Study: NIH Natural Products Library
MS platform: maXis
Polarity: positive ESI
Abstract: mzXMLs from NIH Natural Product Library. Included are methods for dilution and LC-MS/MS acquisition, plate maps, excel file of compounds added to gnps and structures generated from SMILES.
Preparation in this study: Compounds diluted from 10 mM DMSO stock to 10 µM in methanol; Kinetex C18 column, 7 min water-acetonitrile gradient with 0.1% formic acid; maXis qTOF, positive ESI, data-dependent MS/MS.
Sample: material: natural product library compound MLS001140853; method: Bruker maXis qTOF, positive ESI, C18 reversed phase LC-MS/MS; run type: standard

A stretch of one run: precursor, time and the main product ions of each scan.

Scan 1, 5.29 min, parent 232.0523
Mass|rel_int
121.0682|0.329
131.0500|0.295
133.9027|0.282
145.8533|0.315
160.0806|0.322
188.0705|1.000
189.0691|0.322
190.0725|0.369
203.0841|0.450
204.1006|0.329

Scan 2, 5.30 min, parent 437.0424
Mass|rel_int
123.1155|0.318
140.9578|0.303
190.1213|0.303
196.0173|0.349
218.1522|0.303
226.8925|0.349
303.1247|1.000
303.1544|0.311
324.0669|0.363
337.2108|0.318

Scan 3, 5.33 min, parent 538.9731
Mass|rel_int
213.0894|0.084
241.0857|1.000
242.0885|0.236
243.0912|0.021
269.0796|0.156
270.0833|0.030

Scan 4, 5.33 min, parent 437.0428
Mass|rel_int
107.0106|0.793
110.0127|0.889
161.0156|0.635
261.9829|0.698
269.2455|0.619
303.1191|1.000
312.2207|0.952
334.1366|0.714
337.8578|0.619
359.8248|0.603

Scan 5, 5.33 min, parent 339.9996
Mass|rel_int
101.0390|0.235
129.0667|0.221
154.0439|0.212
198.0623|0.235
213.0854|0.318
224.9970|0.230
241.0814|1.000
242.0944|0.249
261.0270|0.230
298.0609|0.263

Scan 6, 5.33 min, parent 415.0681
Mass|rel_int
104.0606|0.044
107.0854|0.082
117.0697|0.191
119.0847|1.000
120.0884|0.198
134.9340|0.042
135.0803|0.093
270.2229|0.043
306.0757|0.047
334.0202|0.044

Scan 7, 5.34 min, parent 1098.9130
Mass|rel_int
269.0813|0.049
309.0708|0.056
334.1033|0.066
362.0969|0.037
380.1084|0.482
381.1117|0.081
561.1381|1.000
562.1407|0.326
563.1345|0.316
564.1392|0.076

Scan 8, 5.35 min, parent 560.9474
Mass|rel_int
241.0842|0.346
269.0786|0.077
290.0757|0.069
309.0721|0.440
310.0739|0.092
334.1036|0.173
335.1068|0.054
380.1089|1.000
381.1110|0.256
382.1129|0.053

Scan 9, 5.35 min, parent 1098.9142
Mass|rel_int
269.0805|0.033
309.0723|0.055
334.1023|0.066
362.0975|0.050
380.1089|0.506
381.1120|0.095
561.1376|1.000
562.1409|0.328
563.1366|0.338
564.1380|0.092

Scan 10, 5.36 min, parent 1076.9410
Mass|rel_int
241.0848|0.409
242.0894|0.067
269.0799|1.000
270.0827|0.155
271.0856|0.025
340.1159|0.172
341.1185|0.038

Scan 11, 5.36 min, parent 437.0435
Mass|rel_int
107.0847|0.723
127.9813|0.361
149.8876|0.361
213.8898|0.308
246.2227|0.400
303.1152|1.000
304.1234|0.492
349.1190|0.300
377.2929|0.361
407.1702|0.361

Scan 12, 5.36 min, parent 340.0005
Mass|rel_int
119.0720|0.390
125.0130|0.404
157.0673|0.347
225.9578|0.404
236.9792|0.376
241.0852|1.000
242.0895|0.532
242.9607|0.390
327.1731|0.333
328.3803|0.362

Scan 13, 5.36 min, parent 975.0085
Mass|rel_int
309.0715|0.138
334.1058|0.087
362.0982|0.088
380.1086|0.674
381.1099|0.153
437.1936|0.191
561.1376|1.000
562.1415|0.367
563.1350|0.305
564.1366|0.148

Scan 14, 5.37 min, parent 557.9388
Mass|rel_int
241.0849|0.625
242.0876|0.124
269.0780|0.163
291.0598|0.076
309.0703|0.442
310.0741|0.068
334.1006|0.183
362.1005|0.089
380.1085|1.000
381.1104|0.213

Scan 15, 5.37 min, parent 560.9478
Mass|rel_int
241.0850|0.237
269.0841|0.151
291.0663|0.075
309.0718|0.461
310.0735|0.065
334.1036|0.253
335.1062|0.078
362.0959|0.057
380.1094|1.000
381.1128|0.192

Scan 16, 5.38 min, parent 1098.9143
Mass|rel_int
288.1933|0.061
362.0984|0.078
380.1065|0.339
381.1145|0.173
508.1635|0.064
509.1559|0.059
561.1390|1.000
562.1362|0.191
563.1373|0.357
564.1536|0.135

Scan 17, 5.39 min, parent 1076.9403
Mass|rel_int
241.0818|0.529
269.0804|1.000
340.1194|0.536
341.1169|0.191
364.9974|0.174
521.1540|0.290
561.1332|0.252
563.1250|0.191
986.4984|0.177
1062.2461|0.188

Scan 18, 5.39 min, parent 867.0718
Mass|rel_int
330.0712|0.564
336.1923|0.479
401.3288|0.627
407.1713|0.489
453.1709|1.000
454.2935|0.468
465.2271|0.596
508.1562|0.915
538.0134|0.500
561.1270|0.500

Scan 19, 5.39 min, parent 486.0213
Mass|rel_int
157.0926|0.452
158.0949|0.621
187.0960|0.984
217.0339|0.443
230.0480|0.476
231.0932|1.000
232.0228|0.484
316.0523|0.645
418.1991|0.564
442.1998|0.629

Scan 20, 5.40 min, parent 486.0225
Mass|rel_int
143.0850|0.290
201.0854|0.328
230.0488|0.340
231.1022|0.600
241.0864|1.000
259.0943|0.277
310.0670|0.311
401.1856|0.306
418.1953|0.409
442.2024|0.306

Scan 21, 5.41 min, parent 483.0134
Mass|rel_int
143.0850|0.426
158.0982|0.435
187.0990|0.577
188.1005|0.293
241.0849|1.000
242.0885|0.338
333.0723|0.252
335.0850|0.300
418.2014|0.590
419.1978|0.745

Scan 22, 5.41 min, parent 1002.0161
Mass|rel_int
184.9811|0.117
241.0842|0.329
242.0909|0.327
269.0798|1.000
270.0854|0.250
340.1205|0.256
486.1897|0.246
508.1644|0.199
509.1790|0.135
539.1501|0.118

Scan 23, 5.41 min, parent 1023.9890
Mass|rel_int
231.1035|0.178
309.0810|0.273
334.1054|0.214
380.1108|0.788
508.1723|0.187
509.1693|0.187
561.1405|1.000
562.1418|0.312
563.1418|0.315
564.1191|0.181

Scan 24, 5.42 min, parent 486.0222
Mass|rel_int
142.9283|0.076
143.0847|0.131
187.1004|0.092
199.0130|0.081
213.0890|0.125
241.0845|1.000
242.0862|0.224
269.0768|0.432
270.0828|0.089
367.1102|0.080

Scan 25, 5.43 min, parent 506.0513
Mass|rel_int
143.0818|0.114
158.0951|0.118
263.0616|0.121
309.0745|0.215
334.1046|0.186
380.1070|0.612
381.1130|0.294
421.1707|1.000
422.1754|0.206
464.2041|0.113

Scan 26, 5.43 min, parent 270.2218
Mass|rel_int
103.0657|0.530
110.9730|0.479
131.0095|0.581
158.1860|1.000
159.0994|0.427
167.0388|0.410
174.0353|0.419
185.0456|0.487
224.9210|0.410
246.0511|0.504

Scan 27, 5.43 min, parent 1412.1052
Mass|rel_int
486.1870|1.000
487.1837|0.243
488.1744|0.086
488.2057|0.094
508.1701|0.114
745.1829|0.061
765.3000|0.054
821.9954|0.062
920.6630|0.052
987.3532|0.057

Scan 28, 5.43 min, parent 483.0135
Mass|rel_int
114.9241|0.121
187.0980|0.184
218.1168|0.155
220.7674|0.139
231.0469|0.128
232.0297|0.119
241.0380|0.133
241.0826|1.000
269.0804|0.364
418.1914|0.137

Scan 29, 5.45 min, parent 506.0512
Mass|rel_int
95.0371|0.223
207.0843|0.203
309.0716|0.684
334.1029|0.297
335.1170|0.203
374.2955|0.211
380.1061|0.953
381.1086|0.371
421.1705|1.000
422.1815|0.461

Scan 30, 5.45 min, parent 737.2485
Mass|rel_int
175.8492|1.000
200.9608|0.889
324.1852|0.796
376.0380|0.777
380.0974|0.815
472.7219|0.852
631.2214|0.759
666.0474|0.759
672.5301|0.833
723.5287|0.870

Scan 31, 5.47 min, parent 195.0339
Mass|rel_int
95.0466|0.474
121.0260|1.000
138.9494|0.259
139.0409|0.638
147.0769|0.354
149.0595|0.612
150.1266|0.336

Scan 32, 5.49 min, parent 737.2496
Mass|rel_int
169.0254|0.741
371.0793|0.741
409.9585|0.815
437.1994|1.000
545.3779|0.852
566.2341|0.871
582.4418|0.741
588.7126|0.741
655.0135|0.759
680.3670|0.741

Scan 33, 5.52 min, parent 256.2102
Mass|rel_int
151.0012|0.796
160.1785|1.000
183.0721|0.857
200.0677|0.959

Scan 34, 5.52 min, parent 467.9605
Mass|rel_int
96.8894|0.139
139.0481|0.104
142.0661|0.104
213.0529|0.116
213.0915|0.309
231.1095|0.104
241.0868|1.000
242.0856|0.151
397.1333|0.111
416.7128|0.106

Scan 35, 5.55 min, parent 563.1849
Mass|rel_int
203.1027|0.766
245.0817|0.672
260.0638|0.656
271.9374|0.625
272.9427|0.734
281.1183|0.688
333.2285|0.562
355.1369|0.688
380.1008|1.000
438.0040|0.609

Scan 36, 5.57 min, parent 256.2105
Mass|rel_int
111.0170|1.000
121.0877|0.843
133.0563|0.632
144.1013|0.878
157.0973|0.597
164.0605|0.263
225.1001|0.632
236.9488|0.948

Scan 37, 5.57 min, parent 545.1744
Mass|rel_int
119.0899|0.702
177.0759|0.657
241.0688|0.523
294.0165|0.597
362.8249|0.612
374.1066|0.612
437.1868|0.687
503.3080|1.000
504.0882|0.552
513.4844|0.612

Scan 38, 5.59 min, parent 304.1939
Mass|rel_int
164.1166|0.386
168.0822|0.357
172.0925|0.364
177.0547|0.300
189.8496|0.336
192.7732|0.329
212.2340|1.000
213.2355|0.064
215.1289|0.314
219.0850|0.271

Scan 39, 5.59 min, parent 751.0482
Mass|rel_int
133.0609|0.136
226.9464|0.145
280.2740|0.151
337.1050|0.819
337.1443|0.154
338.0993|0.184
338.1042|0.181
352.0932|0.131
437.1916|1.000
438.1953|0.395

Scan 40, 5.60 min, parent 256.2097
Mass|rel_int
98.9731|1.000
105.0646|0.564
106.0615|0.526
127.1317|0.475
128.9582|0.667
164.9923|0.487
212.9189|0.526
218.1021|0.590
236.0826|0.385
238.9444|0.462

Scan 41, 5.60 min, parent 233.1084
Mass|rel_int
99.0483|0.704
149.1357|0.667
159.1102|0.815
170.1645|0.093
174.1089|0.389
198.9203|1.000
217.1560|0.944

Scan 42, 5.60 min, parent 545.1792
Mass|rel_int
133.9832|0.906
301.0648|1.000
340.1262|0.830
345.7581|0.981
390.4734|0.830
437.1994|0.793
466.9364|0.868
471.8436|0.887
542.2449|0.830
543.1444|0.830

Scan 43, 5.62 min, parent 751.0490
Mass|rel_int
134.0963|0.418
149.9878|0.367
151.1136|0.335
301.0894|0.291
337.1057|0.487
423.1609|0.279
430.9138|0.260
437.1908|1.000
438.1903|0.405
620.4175|0.297

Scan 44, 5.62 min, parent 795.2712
Mass|rel_int
241.0959|1.000
243.1100|0.357
270.0826|0.455
273.0740|0.420
343.1286|0.625
437.1926|0.625
454.1025|0.429
619.1788|0.393
672.1179|0.491
691.7326|0.411

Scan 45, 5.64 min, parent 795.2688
Mass|rel_int
156.0540|0.230
228.0784|0.221
241.0851|0.403
242.0835|0.221
269.0792|1.000
270.0857|0.230
271.0809|0.314
340.1133|0.549
437.1956|0.270
451.1382|0.248

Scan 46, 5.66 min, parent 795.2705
Mass|rel_int
107.9703|0.286
154.0425|0.275
241.0837|1.000
242.0868|0.275
269.0785|0.882
270.0936|0.483
323.1576|0.343
340.1272|0.303
341.1036|0.286
452.1237|0.360

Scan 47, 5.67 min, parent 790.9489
Mass|rel_int
154.0393|0.503
192.0556|0.301
241.0844|0.694
242.0860|0.301
253.0753|1.000
254.0821|0.289
269.0795|0.780
341.1263|0.555
365.6552|0.312
437.1831|0.358

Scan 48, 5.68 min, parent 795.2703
Mass|rel_int
94.9751|0.444
243.0915|0.454
253.0714|0.454
255.0743|1.000
269.0807|0.899
270.0783|0.747
383.2633|0.495
396.9350|0.535
515.1375|0.515
697.7290|0.515

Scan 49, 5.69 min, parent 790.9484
Mass|rel_int
120.8778|0.831
150.0147|0.780
196.0566|0.848
226.9498|1.000
241.0813|0.881
253.0679|0.831
269.0780|0.848
271.0835|0.983
362.9319|0.881
697.4924|0.796

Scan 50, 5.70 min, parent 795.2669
Mass|rel_int
124.0806|0.727
269.0803|1.000
307.8690|0.788
343.1353|0.742
352.9462|0.848
376.8305|0.788
462.8223|0.758
593.5000|0.758
709.0788|0.985
793.5229|0.727

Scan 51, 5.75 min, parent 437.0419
Mass|rel_int
98.9832|0.488
107.0875|0.631
136.9160|1.000
149.0193|0.548
204.9791|0.548
222.9798|0.500
251.0533|0.524
296.2431|0.512
373.1302|0.524
392.3131|0.512

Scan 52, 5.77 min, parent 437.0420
Mass|rel_int
98.9930|0.867
100.9912|0.783
133.0335|1.000
193.1412|0.700
199.9746|0.750
205.0473|0.633
207.0901|0.700
301.1377|0.750
385.1707|0.800
432.1788|0.733

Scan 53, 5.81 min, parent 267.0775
Mass|rel_int
98.9847|1.000
99.0147|0.101
114.9840|0.077
130.0750|0.082
135.0382|0.099
145.0731|0.130
165.0743|0.101
181.0898|0.096
181.9560|0.072
184.9997|0.094

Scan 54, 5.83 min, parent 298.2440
Mass|rel_int
107.9703|0.692
115.0523|1.000
136.0810|0.692
186.2219|0.538
189.0471|0.596
229.0713|0.827
249.1456|0.596
256.2483|0.827
281.0377|0.846
283.1203|0.769

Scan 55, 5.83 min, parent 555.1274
Mass|rel_int
218.9172|0.375
289.1588|1.000
338.8723|0.383
355.1100|0.350
357.1496|0.417
362.8594|0.333
371.0106|0.325
404.9049|0.350
409.3465|0.342
529.9413|0.317

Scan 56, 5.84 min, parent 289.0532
Mass|rel_int
129.0646|0.340
149.0168|0.420
166.8590|0.270
168.0954|0.420
214.0970|0.320
220.1294|0.430
226.2127|0.380
233.1654|0.470
249.1897|1.000
273.0674|0.390

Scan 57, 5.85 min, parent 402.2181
Mass|rel_int
192.9477|0.106
237.0595|0.102
241.0754|0.106
275.0542|0.086
283.2623|1.000
284.2642|0.172
315.1824|0.094
362.0677|0.086
381.1036|0.084
391.1193|0.086

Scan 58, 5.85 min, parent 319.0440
Mass|rel_int
103.0599|0.243
119.0458|0.243
147.0441|0.218
148.0499|0.297
180.9026|0.239
188.0525|0.218
216.9869|0.255
218.0932|0.389
267.2704|0.222
277.1025|1.000

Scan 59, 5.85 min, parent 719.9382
Mass|rel_int
110.9606|0.116
221.9819|0.116
241.0825|1.000
242.0841|0.195
269.0784|0.792
270.0790|0.339
308.7947|0.134
340.1135|0.234
388.1924|0.116
438.2702|0.118

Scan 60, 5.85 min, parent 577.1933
Mass|rel_int
132.9854|1.000
138.0267|0.889
245.0846|0.574
322.1532|0.963
326.3716|0.815
343.1323|0.666
360.9400|0.648
379.0510|0.741
463.1386|0.574
575.2836|0.685
